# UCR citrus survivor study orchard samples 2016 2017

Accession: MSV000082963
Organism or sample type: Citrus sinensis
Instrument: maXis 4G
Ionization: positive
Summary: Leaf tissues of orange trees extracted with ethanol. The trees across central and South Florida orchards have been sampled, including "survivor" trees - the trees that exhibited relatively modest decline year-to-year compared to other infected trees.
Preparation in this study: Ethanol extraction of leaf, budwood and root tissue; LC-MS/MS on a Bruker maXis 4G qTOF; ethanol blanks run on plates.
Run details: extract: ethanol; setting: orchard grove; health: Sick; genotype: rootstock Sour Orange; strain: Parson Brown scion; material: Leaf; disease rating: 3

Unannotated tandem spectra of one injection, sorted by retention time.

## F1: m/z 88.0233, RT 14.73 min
* 80.940:24%
* 86.007:100%

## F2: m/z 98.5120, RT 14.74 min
* 77.999:7%
* 86.005:7%
* 87.004:98%
* 88.024:5%
* 89.913:4%
* 90.949:4%
* 96.009:100%

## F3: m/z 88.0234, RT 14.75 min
* 78.001:15%
* 86.006:100%

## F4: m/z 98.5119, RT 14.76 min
* 77.999:5%
* 87.004:71%
* 88.004:5%
* 90.948:5%
* 96.009:100%
* 97.010:7%

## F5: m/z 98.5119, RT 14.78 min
* 77.998:5%
* 87.004:77%
* 90.946:4%
* 95.013:3%
* 96.009:100%

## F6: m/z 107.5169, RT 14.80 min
* 77.004:11%
* 86.007:100%
* 86.983:7%
* 87.003:11%
* 88.951:5%
* 90.948:6%
* 92.018:6%
* 95.012:60%
* 96.009:16%
* 97.011:23%
* 98.952:5%
* 99.078:4%
* 99.943:6%
* 104.015:15%

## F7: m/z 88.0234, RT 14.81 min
* 77.998:19%
* 86.006:100%
* 86.115:8%

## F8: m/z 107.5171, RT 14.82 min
* 86.007:26%
* 87.003:21%
* 89.008:7%
* 95.011:100%
* 95.129:4%
* 97.008:7%
* 97.029:10%
* 97.952:10%
* 98.011:13%
* 99.012:14%
* 104.020:8%

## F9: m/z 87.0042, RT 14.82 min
* 84.016:29%
* 87.003:100%

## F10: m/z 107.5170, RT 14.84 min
* 78.999:16%
* 86.006:98%
* 87.006:87%
* 95.009:100%
* 96.009:35%
* 97.007:15%
* 97.028:16%
* 98.016:48%
* 104.036:15%

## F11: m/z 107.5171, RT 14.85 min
* 77.001:10%
* 80.932:5%
* 86.006:100%
* 87.003:24%
* 88.953:5%
* 95.012:52%
* 95.983:9%
* 96.008:8%
* 97.987:4%
* 98.015:7%
* 98.952:4%
* 99.013:9%
* 104.012:10%
* 105.029:9%

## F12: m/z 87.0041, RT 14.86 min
* 84.687:43%
* 85.006:33%
* 87.006:100%

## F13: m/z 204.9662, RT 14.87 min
* 114.971:35%
* 120.079:11%
* 131.981:13%
* 138.982:16%
* 146.022:12%
* 147.932:11%
* 155.082:11%
* 159.967:23%
* 160.000:11%
* 162.006:11%
* 169.006:12%
* 171.026:13%
* 172.024:13%
* 176.980:27%
* 178.067:27%
* 181.015:31%
* 181.953:46%
* 183.932:17%
* 185.055:10%
* 185.939:14%
* 186.958:18%
* 187.944:17%
* 188.963:11%
* 192.040:100%
* 192.070:20%
* 193.054:14%
* 194.953:11%
* 194.978:27%
* 196.011:10%
* 200.995:13%
* 204.965:44%

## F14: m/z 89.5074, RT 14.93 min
* 86.007:6%
* 87.004:100%

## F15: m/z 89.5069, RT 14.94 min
* 78.000:4%
* 87.004:100%

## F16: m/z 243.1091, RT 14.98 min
* 95.006:5%
* 95.049:7%
* 103.046:7%
* 115.056:9%
* 118.065:9%
* 128.057:19%
* 131.050:18%
* 132.056:5%
* 141.064:8%
* 148.975:6%
* 158.953:5%
* 159.043:13%
* 162.099:8%
* 167.084:6%
* 171.077:6%
* 173.058:14%
* 174.071:12%
* 175.022:6%
* 175.043:11%
* 177.977:8%
* 182.070:7%
* 183.086:5%
* 185.062:10%
* 187.037:14%
* 188.072:7%
* 189.055:100%
* 190.062:14%
* 201.024:8%
* 201.055:21%
* 201.097:7%
* 212.082:6%
* 217.926:6%
* 218.870:5%
* 226.897:6%
* 229.083:7%
* 240.929:7%

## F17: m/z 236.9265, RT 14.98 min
* 133.915:8%
* 134.912:6%
* 167.941:10%
* 168.924:41%
* 169.056:4%
* 169.933:22%
* 171.928:9%
* 177.916:4%
* 178.926:10%
* 179.927:8%
* 183.913:10%
* 184.933:8%
* 185.927:8%
* 186.930:21%
* 188.935:13%
* 195.117:9%
* 195.904:10%
* 201.918:5%
* 201.939:9%
* 203.922:6%
* 203.941:5%
* 204.943:20%
* 213.924:100%
* 214.913:8%
* 219.935:4%
* 227.982:8%
* 231.935:14%
* 233.948:8%
* 234.950:6%
* 235.131:8%

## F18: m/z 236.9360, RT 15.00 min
* 147.889:7%
* 150.983:8%
* 155.841:5%
* 161.974:6%
* 162.912:6%
* 164.876:6%
* 165.090:8%
* 167.912:13%
* 168.883:8%
* 168.921:23%
* 169.931:20%
* 170.929:7%
* 178.919:17%
* 183.912:20%
* 185.058:8%
* 185.929:18%
* 186.893:8%
* 186.937:22%
* 188.930:6%
* 190.872:9%
* 191.938:10%
* 192.906:6%
* 195.913:27%
* 198.897:8%
* 201.163:6%
* 201.917:6%
* 203.938:34%
* 204.947:17%
* 208.156:7%
* 213.922:100%
* 215.915:11%
* 219.933:6%
* 231.932:58%
* 232.930:6%
* 233.881:5%
* 235.171:6%

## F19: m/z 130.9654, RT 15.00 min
* 79.000:33%
* 87.003:14%
* 88.978:6%
* 89.937:9%
* 90.942:16%
* 97.008:71%
* 98.008:22%
* 100.942:12%
* 108.946:10%
* 109.023:19%
* 110.002:11%
* 110.021:27%
* 111.969:11%
* 112.953:13%
* 113.964:100%
* 114.971:35%
* 115.975:13%
* 116.969:21%
* 118.966:9%
* 119.025:13%
* 120.027:12%
* 121.961:7%
* 122.020:61%
* 125.001:12%
* 126.999:11%
* 128.950:45%

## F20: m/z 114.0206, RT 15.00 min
* 90.924:4%
* 90.948:100%
* 91.947:5%
* 98.007:25%
* 100.942:21%
* 100.964:5%
* 103.945:4%
* 107.014:24%
* 108.012:9%
* 108.958:14%
* 109.960:3%
* 111.973:8%

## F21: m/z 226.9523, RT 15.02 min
* 90.947:15%
* 91.055:10%
* 97.967:11%
* 100.929:11%
* 103.940:9%
* 108.959:22%
* 114.969:23%
* 117.980:10%
* 118.942:10%
* 124.967:17%
* 128.946:17%
* 130.082:9%
* 131.049:10%
* 141.071:11%
* 144.055:16%
* 145.929:11%
* 155.089:10%
* 157.061:17%
* 159.972:26%
* 161.968:15%
* 163.939:53%
* 171.040:10%
* 174.983:24%
* 175.037:21%
* 179.958:18%
* 181.951:100%
* 182.956:11%
* 184.955:18%
* 184.969:24%
* 186.954:56%
* 195.893:13%
* 201.059:8%
* 202.971:14%
* 203.933:9%
* 204.967:56%
* 205.974:9%
